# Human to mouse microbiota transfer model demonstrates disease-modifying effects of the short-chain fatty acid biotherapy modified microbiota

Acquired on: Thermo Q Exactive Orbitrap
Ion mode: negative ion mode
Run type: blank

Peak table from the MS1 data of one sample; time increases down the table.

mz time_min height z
316.8690 18.05 9.6e4 -
377.8384 18.05 8.9e4 -
291.8952 18.05 7.3e4 -
452.8113 18.05 7.2e4 -
352.8643 18.05 6.8e4 -
483.8015 18.05 4.7e4 -
380.8470 18.05 4.6e4 -
268.9245 18.05 4.0e4 -
505.7941 18.05 4.0e4 -
383.8542 18.05 3.2e4 -
358.8568 18.06 8.6e4 -
368.8701 18.06 5.9e4 -
346.8770 18.06 4.5e4 -
307.8691 18.06 4.3e4 -
455.8198 18.06 3.9e4 -
258.9094 18.06 3.4e4 -
288.8853 18.08 1.7e5 -
341.8682 18.08 9.7e4 2
428.8262 18.08 7.6e4 -
361.8649 18.08 6.5e4 -
312.9161 18.08 6.4e4 -
297.8862 18.08 4.8e4 -
352.8942 18.08 4.3e4 -
580.7399 18.08 3.8e4 1
666.7054 18.08 3.5e4 -
434.8427 18.09 9.2e4 -
400.8675 18.09 7.0e4 -
302.8655 18.09 3.8e4 -
312.9005 18.09 3.6e4 -
294.9035 18.11 1.1e5 -
247.9118 18.11 8.9e4 -
252.8921 18.11 7.5e4 -
494.7983 18.11 7.2e4 -
300.8943 18.11 5.8e4 -
456.8327 18.11 5.1e4 -
414.8460 18.11 4.0e4 -
333.8806 18.11 3.5e4 -
422.8335 18.13 4.5e4 -
370.8453 18.13 3.7e4 -
146.9659 18.14 1.5e5 -
391.8416 18.14 6.6e4 -
480.7940 18.14 4.5e4 -
514.7917 18.14 4.2e4 -
286.8940 18.14 3.4e4 -
700.7104 18.14 3.3e4 -
305.8741 18.16 9.4e4 -
362.8540 18.16 8.9e4 -
500.8152 18.16 6.9e4 -
536.7848 18.16 4.3e4 -
572.7535 18.16 3.9e4 -
289.9024 18.16 3.4e4 -
597.7515 18.16 3.4e4 -
198.1056 18.17 1.2e5 -
338.8602 18.17 9.5e4 -
411.8388 18.17 4.9e4 -
286.9227 18.17 3.5e4 -
414.8039 18.17 3.3e4 -
227.9158 18.19 7.9e4 -
280.9061 18.19 6.8e4 -
461.8110 18.19 4.2e4 -
351.8656 18.19 3.6e4 -
531.7641 18.19 3.5e4 -
334.8963 18.21 1.1e5 -
306.8974 18.21 9.0e4 -
378.8312 18.21 5.1e4 -
464.8189 18.21 4.5e4 -
235.9045 18.22 1.6e5 -
308.8823 18.22 1.1e5 -
246.9299 18.22 1.1e5 -
388.8325 18.22 9.8e4 -
232.8960 18.22 5.7e4 -
238.9132 18.22 5.4e4 -
255.9006 18.24 1.4e5 -
322.8630 18.24 7.7e4 -
417.8127 18.24 4.1e4 -
211.9178 18.24 3.2e4 -
626.7321 18.25 3.3e4 -
208.9348 18.27 5.6e4 -
311.8915 18.27 3.9e4 -
440.8174 18.27 3.7e4 -
462.8075 18.27 3.4e4 -
334.8551 18.29 5.7e4 -
356.8432 18.29 5.7e4 -
376.8403 18.29 4.9e4 -
459.7990 18.29 3.9e4 -
412.8320 18.29 3.7e4 -
519.7701 18.29 3.5e4 -
173.9574 18.30 5.1e4 -
540.7635 18.30 3.8e4 -
491.7887 18.30 3.4e4 -
98.9668 18.32 1.6e5 -
420.8218 18.32 5.4e4 -
429.8222 18.32 4.6e4 -
359.8522 18.33 6.7e4 -
594.7441 18.33 4.9e4 -
198.9545 18.33 4.7e4 -
379.8488 18.33 4.5e4 -
498.7785 18.33 4.1e4 -
387.8356 18.35 6.2e4 -
436.8354 18.35 5.3e4 -
284.8787 18.37 3.4e4 -
437.8091 18.37 3.3e4 -
367.8385 18.38 5.7e4 -
409.8252 18.38 5.0e4 -
552.7582 18.38 4.5e4 -
98.9668 18.40 1.6e5 -
355.8470 18.40 5.2e4 -
178.8153 18.40 4.1e4 -
314.8582 18.41 5.0e4 -
405.8200 18.41 4.5e4 -
479.7945 18.43 3.7e4 -
395.8222 18.44 3.8e4 -
494.7996 18.46 4.7e4 -
329.8755 18.46 4.0e4 -
390.8437 18.48 3.3e4 -
288.1567 18.49 5.6e4 -
423.8040 18.49 3.7e4 -
486.7831 18.49 3.6e4 -
470.8092 18.49 3.6e4 -
318.8786 18.49 3.4e4 -
374.8289 18.49 3.3e4 -
520.7692 18.51 3.5e4 -
331.8476 18.52 3.7e4 -
417.8104 18.52 3.3e4 -
234.8720 18.52 3.3e4 -
240.8804 18.54 8.1e4 -
325.8534 18.54 3.8e4 -
373.8304 18.54 3.4e4 -
386.8376 18.57 5.7e4 -
321.8460 18.57 4.0e4 -
550.7607 18.57 3.2e4 -
347.8590 18.59 3.6e4 -
340.8274 18.60 5.7e4 -
317.8655 18.62 5.9e4 -
414.8029 18.62 3.7e4 -
455.7931 18.62 3.2e4 -
96.9514 18.64 4.6e4 -
274.8808 18.64 4.4e4 -
422.8047 18.64 3.6e4 -
316.8400 18.64 3.2e4 -
413.8058 18.65 3.5e4 -
318.8632 18.67 4.0e4 -
341.8439 18.67 3.5e4 -
274.8556 18.68 5.6e4 -
314.8775 18.68 3.8e4 -
406.8304 18.70 4.1e4 -
157.0506 18.70 3.3e4 -
283.8794 18.72 4.3e4 -
180.9424 18.73 1.6e5 -
380.8216 18.73 1.2e5 -
276.8471 18.73 8.5e4 -
292.8566 18.73 7.3e4 -
334.8392 18.73 3.9e4 -
500.7723 18.73 3.7e4 -
149.0092 18.73 3.5e4 -
544.7387 18.73 3.5e4 -
158.0095 18.73 3.3e4 -
176.9325 18.75 1.0e5 -
423.8041 18.75 4.2e4 -
388.8063 18.75 3.4e4 -
416.7870 18.75 3.4e4 -
514.7567 18.75 3.4e4 -
336.8601 18.76 1.0e5 -
300.8655 18.76 1.0e5 -
280.8724 18.76 7.6e4 -
494.7594 18.76 6.1e4 -
97.9595 18.76 5.9e4 -
210.9083 18.76 4.9e4 -
359.8305 18.76 4.1e4 -
296.8470 18.76 3.9e4 -
308.8627 18.76 3.6e4 -
262.8693 18.76 3.6e4 -
367.8135 18.76 3.3e4 -
437.7897 18.76 3.3e4 -
294.8487 18.78 1.5e5 -
134.9160 18.78 1.4e5 -
360.8200 18.79 1.0e5 -
402.8055 18.79 8.8e4 -
271.8717 18.79 5.6e4 -
387.8137 18.79 5.0e4 -
478.7906 18.79 4.7e4 -
456.8087 18.79 4.4e4 -
289.8558 18.79 4.0e4 -
154.9134 18.79 3.9e4 -
524.7429 18.79 3.9e4 -
136.9526 18.81 1.4e5 -
96.9547 18.81 6.2e4 -
538.7192 18.81 5.2e4 -
352.8221 18.81 4.3e4 -
257.8651 18.81 3.9e4 -
376.7957 18.81 3.7e4 -
396.7870 18.83 1.2e5 -
174.9085 18.83 1.1e5 -
232.8738 18.83 8.3e4 -
208.8842 18.83 4.4e4 -
174.9374 18.83 4.2e4 -
500.7715 18.83 4.1e4 -
230.8964 18.83 3.7e4 -
374.8043 18.84 8.3e4 -
242.9044 18.84 7.6e4 -
516.7391 18.84 6.3e4 -
88.9880 18.84 4.9e4 -
522.7503 18.84 4.1e4 -
482.7592 18.84 4.1e4 -
218.8893 18.84 3.9e4 -
391.8139 18.84 3.6e4 -
377.8139 18.84 3.5e4 -
370.8231 18.84 3.3e4 -
358.8432 18.86 8.5e4 -
96.9535 18.86 5.9e4 -
291.8678 18.86 4.9e4 -
278.8707 18.86 4.8e4 -
472.7745 18.86 4.2e4 -
362.8358 18.86 4.1e4 -
328.8275 18.86 4.0e4 -
460.7682 18.86 3.8e4 -
418.7798 18.86 3.6e4 -
232.8839 18.86 3.4e4 -
298.8732 18.87 7.3e4 -
120.9378 18.87 7.3e4 -
330.8423 18.87 6.1e4 -
96.9492 18.87 4.6e4 -
400.8134 18.89 8.8e4 -
363.8309 18.89 3.7e4 -
237.8712 18.91 3.7e4 -
218.9054 18.91 3.6e4 -
239.8814 18.91 3.3e4 -
288.8599 18.91 3.3e4 -
508.7638 18.92 3.4e4 -
282.8970 18.94 6.7e4 -
486.7828 18.94 3.7e4 -
502.7539 18.94 3.5e4 -
98.9668 18.95 1.7e5 -
424.8005 18.95 5.6e4 -
494.7650 18.95 3.5e4 -
361.8435 18.95 3.4e4 -
341.8444 18.97 4.6e4 -
498.7778 18.99 4.0e4 -
434.7994 18.99 3.3e4 -
308.8629 19.00 3.3e4 -
364.8468 19.02 1.4e5 -
223.9104 19.02 3.6e4 -
488.7787 19.03 3.7e4 -
324.8531 19.07 1.5e5 1
352.8395 19.07 5.3e4 -
281.8713 19.07 4.0e4 -
374.8281 19.08 5.1e4 -
322.8890 19.10 3.5e4 -
430.8179 19.13 1.1e5 -
241.8945 19.13 3.5e4 -
395.8219 19.15 3.9e4 -
365.8430 19.16 4.4e4 -
220.9023 19.18 6.8e4 -
329.8752 19.19 4.6e4 -
387.8356 19.23 5.1e4 -
385.8239 19.23 3.8e4 -
264.8989 19.24 1.5e5 -
212.9137 19.24 3.3e4 -
98.9668 19.26 1.4e5 -
511.7834 19.26 3.5e4 -
378.8314 19.27 3.3e4 -
532.7741 19.27 3.2e4 -
552.7570 19.29 3.7e4 -
483.8014 19.29 3.3e4 -
276.8928 19.30 6.2e4 -
98.9668 19.32 1.3e5 -
232.9247 19.32 3.6e4 -
142.9172 19.34 8.4e4 -
309.8787 19.34 5.8e4 -
299.8820 19.34 3.9e4 -
400.8676 19.35 6.9e4 -
417.8122 19.35 4.1e4 -
412.8329 19.37 4.6e4 -
416.8417 19.37 4.1e4 -
146.9660 19.38 1.2e5 -
488.3091 19.38 8.9e4 -
235.9536 19.38 8.1e4 -
370.8656 19.38 7.2e4 -
98.9668 19.40 1.3e5 -
564.7637 19.40 3.3e4 -
334.8964 19.42 1.1e5 -
326.8667 19.42 9.3e4 -
140.9193 19.43 8.0e4 -
436.8357 19.43 5.7e4 -
515.3279 19.45 1.4e5 -
278.8820 19.45 5.1e4 -
384.8270 19.45 3.8e4 -
432.8296 19.46 4.2e4 -
487.7816 19.46 3.6e4 -
395.8213 19.46 3.3e4 -
543.7721 19.48 4.0e4 -
550.7616 19.48 3.6e4 -
306.8702 19.50 1.1e5 -
420.8210 19.51 4.5e4 -
258.9092 19.51 3.9e4 -
418.8233 19.51 3.5e4 -
273.8839 19.53 1.2e5 -
337.8608 19.53 4.7e4 -
741.4985 19.54 3.4e4 -
98.9668 19.56 1.7e5 -
294.9036 19.56 1.0e5 -
317.8657 19.56 4.2e4 -
359.8516 19.57 7.8e4 -
379.8485 19.59 7.2e4 -
296.8726 19.59 5.0e4 -
390.8427 19.59 3.6e4 -
489.3033 19.61 1.1e5 1
312.9160 19.61 5.3e4 -
281.8716 19.61 4.7e4 -
520.7693 19.61 3.8e4 -
438.8064 19.61 3.4e4 -
330.8714 19.62 1.2e5 -
429.8224 19.62 6.3e4 -
530.7655 19.62 5.3e4 -
713.4726 19.62 4.0e4 -
372.8576 19.62 3.3e4 -
410.8240 19.64 8.8e4 -
409.8245 19.64 6.5e4 -
185.1057 19.64 4.0e4 -
371.8607 19.64 3.9e4 -
310.8776 19.65 7.9e4 -
238.9135 19.65 5.6e4 -
272.9226 19.69 5.2e4 -
514.7930 19.69 3.5e4 -
404.8075 19.69 3.4e4 -
500.8169 19.72 6.3e4 -
564.7642 19.72 4.0e4 -
562.7554 19.72 3.7e4 -
503.7974 19.72 3.6e4 -
540.7633 19.73 3.9e4 -
182.9228 19.73 3.7e4 -
672.7070 19.73 3.7e4 -
464.8195 19.73 3.4e4 -
363.8341 19.73 3.3e4 -
604.7410 19.73 3.3e4 -
575.7608 19.75 3.3e4 -
452.8112 19.77 5.0e4 -
402.8380 19.77 4.6e4 -
440.8173 19.78 3.8e4 -
157.0870 19.78 3.3e4 -
403.8495 19.80 5.0e4 -
479.7952 19.80 4.8e4 -
433.8272 19.80 4.6e4 -
482.8031 19.80 4.1e4 -
374.8282 19.80 3.4e4 -
459.7992 19.81 4.8e4 -
352.8943 19.81 4.0e4 -
515.7900 19.81 3.6e4 -
257.8943 19.81 3.4e4 -
291.8952 19.83 1.0e5 -
434.8435 19.83 9.5e4 -
472.8049 19.83 4.6e4 -
556.7785 19.83 3.9e4 -
253.8882 19.85 9.9e4 -
352.8634 19.85 4.9e4 -
437.8092 19.85 4.1e4 -
554.7677 19.85 3.8e4 -
333.8806 19.88 4.6e4 -
586.7544 19.88 4.1e4 -
289.9010 19.88 3.6e4 -
334.8542 19.89 5.4e4 -
470.8109 19.89 3.4e4 -
356.8425 19.91 8.8e4 -
353.8764 19.91 3.9e4 -
314.8802 19.91 3.3e4 -
361.8649 19.92 7.2e4 -
624.7354 19.92 3.2e4 -
512.7813 19.96 4.3e4 -
331.8471 19.96 3.9e4 -
532.7726 19.96 3.9e4 -
307.1514 19.97 3.6e4 -
557.7755 19.99 3.3e4 -
349.8552 20.00 6.6e4 -
378.8314 20.00 4.1e4 -
432.8298 20.00 3.5e4 -
438.8067 20.02 3.9e4 -
286.9226 20.04 3.5e4 -
394.8251 20.04 3.5e4 -
306.8979 20.05 8.8e4 -
314.8579 20.05 4.8e4 -
594.7452 20.05 4.5e4 -
341.8471 20.07 3.3e4 -
250.9207 20.08 3.8e4 -
442.8252 20.08 3.3e4 -
583.7496 20.08 3.3e4 -
389.8447 20.08 3.3e4 -
357.8425 20.08 3.2e4 -
341.8685 20.10 1.0e5 -
520.7690 20.10 3.3e4 -
300.8939 20.12 8.0e4 -
414.8463 20.12 5.2e4 -
490.7902 20.12 4.0e4 -
449.8035 20.12 3.7e4 -
323.8569 20.13 8.2e4 -
368.8714 20.13 5.2e4 -
616.7392 20.13 3.3e4 -
471.8076 20.15 4.4e4 -
151.0400 20.15 3.8e4 -
461.8110 20.16 5.6e4 -
666.7166 20.16 3.3e4 -
